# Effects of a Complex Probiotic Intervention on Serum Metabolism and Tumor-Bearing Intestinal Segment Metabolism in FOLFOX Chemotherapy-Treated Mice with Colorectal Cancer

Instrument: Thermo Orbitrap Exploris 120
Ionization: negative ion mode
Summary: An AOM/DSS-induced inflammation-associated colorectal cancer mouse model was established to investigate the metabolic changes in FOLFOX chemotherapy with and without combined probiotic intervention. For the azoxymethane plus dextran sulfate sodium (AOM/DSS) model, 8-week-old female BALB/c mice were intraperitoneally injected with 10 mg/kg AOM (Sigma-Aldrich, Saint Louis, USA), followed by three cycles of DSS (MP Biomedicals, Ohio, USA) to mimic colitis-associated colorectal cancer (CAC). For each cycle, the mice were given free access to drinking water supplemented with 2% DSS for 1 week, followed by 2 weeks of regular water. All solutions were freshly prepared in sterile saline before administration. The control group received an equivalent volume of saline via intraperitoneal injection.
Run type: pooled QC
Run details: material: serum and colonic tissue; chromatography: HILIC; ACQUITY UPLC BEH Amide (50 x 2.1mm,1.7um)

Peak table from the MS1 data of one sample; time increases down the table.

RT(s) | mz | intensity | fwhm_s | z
232 | 259.065 | 1.3e5 | 8 | 1
232 | 237.083 | 6.6e4 | 6 | -
232 | 624.144 | 3.2e4 | 3 | -
232 | 314.097 | 2.5e4 | 4 | -
232 | 414.036 | 2.5e4 | 5 | -
232 | 675.315 | 2.4e4 | 3 | -
233 | 146.045 | 7.5e5 | 5 | 1
233 | 152.059 | 6.4e5 | 3 | -
233 | 416.178 | 1.8e5 | 2 | -
233 | 231.023 | 1.3e5 | 3 | -
233 | 237.037 | 1.1e5 | 3 | -
233 | 250.030 | 5.4e4 | 6 | -
233 | 256.044 | 4.6e4 | 4 | -
233 | 173.056 | 4.6e4 | 3 | -
233 | 365.058 | 3.9e4 | 3 | -
233 | 168.027 | 3.8e4 | 4 | -
233 | 307.114 | 3.6e4 | 5 | -
233 | 332.033 | 3.3e4 | 5 | -
233 | 359.044 | 3.2e4 | 3 | -
233 | 343.076 | 2.8e4 | 3 | -
233 | 321.094 | 2.6e4 | 3 | -
233 | 338.047 | 2.4e4 | 5 | -
234 | 288.119 | 4.4e4 | 5 | -
236 | 503.210 | 3.9e4 | 2 | -
236 | 146.958 | 2.9e4 | 18 | -
237 | 300.084 | 2.7e5 | 3 | -
239 | 217.082 | 3.1e4 | 5 | -
240 | 133.014 | 2.2e5 | 3 | -
241 | 239.114 | 2.9e5 | 3 | 1
241 | 324.092 | 7.4e4 | 3 | -
241 | 321.117 | 3.6e4 | 4 | -
241 | 386.032 | 7.9e4 | 3 | -
241 | 196.994 | 3.6e4 | 37 | -
241 | 167.931 | 3.4e4 | 18 | -
241 | 508.963 | 2.8e4 | 13 | -
242 | 172.957 | 1.8e5 | 21 | -
242 | 344.957 | 3.9e4 | 13 | -
242 | 459.172 | 3.6e4 | 3 | -
242 | 262.954 | 2.6e4 | 19 | -
243 | 426.960 | 3.3e4 | 12 | -
243 | 232.978 | 3.1e4 | 12 | -
243 | 147.963 | 3.0e4 | 18 | -
243 | 247.093 | 2.5e4 | 5 | -
244 | 225.099 | 1.6e5 | 3 | -
244 | 148.970 | 5.2e4 | 19 | -
244 | 381.008 | 2.4e4 | 18 | -
244 | 442.992 | 2.3e4 | 12 | -
244 | 463.011 | 2.3e4 | 13 | -
245 | 232.924 | 5.1e4 | 20 | -
245 | 162.939 | 4.1e4 | 18 | -
245 | 236.952 | 3.9e4 | 19 | -
246 | 203.067 | 3.5e4 | 5 | -
246 | 133.014 | 1.6e6 | 5 | -
246 | 288.949 | 1.1e6 | 3 | -
246 | 270.938 | 7.2e5 | 3 | -
246 | 194.905 | 5.3e5 | 3 | -
246 | 162.893 | 2.5e4 | 13 | -
247 | 141.016 | 1.5e6 | 11 | -
247 | 88.988 | 5.6e5 | 3 | -
247 | 327.232 | 1.1e5 | 72 | -
247 | 128.035 | 7.6e4 | 8 | -
247 | 103.003 | 6.7e4 | 18 | -
247 | 71.014 | 5.1e4 | 10 | -
247 | 356.887 | 4.9e4 | 5 | -
247 | 234.878 | 4.1e4 | 5 | -
247 | 125.024 | 3.8e4 | 11 | -
247 | 199.170 | 3.6e4 | 10 | -
247 | 390.293 | 3.5e4 | 12 | -
247 | 136.991 | 3.0e4 | 8 | -
247 | 146.024 | 2.9e4 | 9 | -
247 | 160.061 | 2.4e4 | 13 | -
248 | 195.926 | 1.8e6 | 3 | -
248 | 236.883 | 1.7e6 | 3 | -
248 | 336.857 | 1.3e6 | 4 | -
248 | 176.916 | 1.3e6 | 3 | -
248 | 254.893 | 1.2e6 | 3 | -
248 | 259.838 | 9.4e5 | 4 | -
248 | 97.959 | 7.9e5 | 3 | -
248 | 314.875 | 5.0e5 | 3 | -
248 | 101.024 | 4.3e5 | 4 | -
248 | 179.882 | 3.8e5 | 4 | -
248 | 352.831 | 3.7e5 | 4 | -
248 | 232.882 | 3.4e5 | 3 | -
248 | 303.232 | 3.4e5 | 66 | -
248 | 292.894 | 2.9e5 | 4 | -
248 | 118.941 | 2.8e5 | 4 | -
248 | 73.029 | 2.6e5 | 5 | -
248 | 218.904 | 2.5e5 | 3 | -
248 | 198.918 | 2.3e5 | 3 | -
248 | 238.879 | 2.2e5 | 2 | -
248 | 175.936 | 2.0e5 | 5 | -
248 | 219.175 | 1.9e5 | 12 | 1
248 | 434.825 | 1.9e5 | 3 | -
248 | 338.853 | 1.6e5 | 4 | -
248 | 198.927 | 1.5e5 | 3 | -
248 | 178.912 | 1.4e5 | 3 | -
248 | 260.838 | 1.2e5 | 4 | -
248 | 570.744 | 1.2e5 | 3 | -
248 | 156.926 | 1.2e5 | 4 | -
248 | 261.834 | 9.7e4 | 3 | -
